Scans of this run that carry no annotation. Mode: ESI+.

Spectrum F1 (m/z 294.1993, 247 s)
172.168 48
164.149 5
163.146 5
151.144 6
137.061 46
123.041 100
122.039 10
116.107 11
107.086 8
103.052 5
95.083 6

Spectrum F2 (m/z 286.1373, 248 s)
203.061 1
202.058 13
201.054 100
173.059 8
172.048 3
171.044 22
159.043 6
151.099 3
144.052 3
143.048 23
136.046 2
135.043 26
116.057 2
115.053 20

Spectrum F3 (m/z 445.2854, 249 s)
427.286 100
409.275 41
391.265 24
331.226 35
313.218 24
283.169 22
265.161 29
227.144 24
223.148 25
215.145 24
173.095 34
159.082 25
151.111 22
151.073 26

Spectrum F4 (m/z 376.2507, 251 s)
358.248 9
303.187 18
302.186 100
294.187 11
293.188 53
292.201 96
275.175 39
219.115 10
218.128 34
210.110 11
209.128 95
208.144 23
126.055 11
125.069 12

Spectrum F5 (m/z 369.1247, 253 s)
285.112 12
253.087 19
225.092 10
219.066 5
178.058 11
177.054 100
161.059 16
151.073 5
149.058 12
146.033 12
145.027 75
137.058 8
136.050 7
117.032 16

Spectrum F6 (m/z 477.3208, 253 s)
475.304 8
431.248 5
418.322 5
417.312 10
413.232 4
196.097 4
191.142 3
165.091 7
159.116 3
149.096 10
147.116 3
142.068 6
141.066 100
95.061 4

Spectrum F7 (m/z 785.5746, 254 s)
503.371 13
415.284 35
398.243 12
391.112 13
375.295 7
358.285 25
357.278 100
340.266 9
339.267 23
325.252 7
308.128 8
195.135 8
184.073 8
147.112 10

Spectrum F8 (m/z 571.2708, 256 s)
288.143 4
287.146 19
286.144 100
202.060 6
201.055 48
195.107 6
174.065 4
173.063 5
155.068 6
151.102 4
135.043 6
125.096 4
123.038 4
112.072 4

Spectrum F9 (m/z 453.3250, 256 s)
414.265 29
413.267 100
393.258 9
253.198 8
201.163 15
189.157 8
173.137 9
161.133 8
159.116 9
145.099 15
135.117 15
133.100 8
110.105 8
107.085 17

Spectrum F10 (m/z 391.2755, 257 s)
355.263 47
337.252 22
310.261 21
309.258 100
227.178 15
215.179 27
213.164 21
201.163 29
199.148 31
161.132 11
159.116 16
149.132 22
147.116 17
145.100 67

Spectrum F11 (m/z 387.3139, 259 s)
355.259 7
331.130 29
309.259 9
275.065 10
268.263 9
231.074 7
227.050 16
213.159 8
199.145 9
175.015 100
116.068 8
115.085 17
110.070 7
107.085 11

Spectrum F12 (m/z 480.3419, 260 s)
462.345 18
444.335 12
342.298 13
309.258 27
213.161 13
206.099 42
203.144 14
189.127 28
188.093 13
184.075 23
175.114 19
165.092 13
149.096 100
145.101 13

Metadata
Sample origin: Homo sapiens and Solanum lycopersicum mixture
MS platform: maXis
Sample: material: mixture of human serum (NIST SRM 1950), human fecal extracts and tomato seedling extract; serum percent: 25; extract: 70/30 methanol/water, SPE Oasis HLB
Title: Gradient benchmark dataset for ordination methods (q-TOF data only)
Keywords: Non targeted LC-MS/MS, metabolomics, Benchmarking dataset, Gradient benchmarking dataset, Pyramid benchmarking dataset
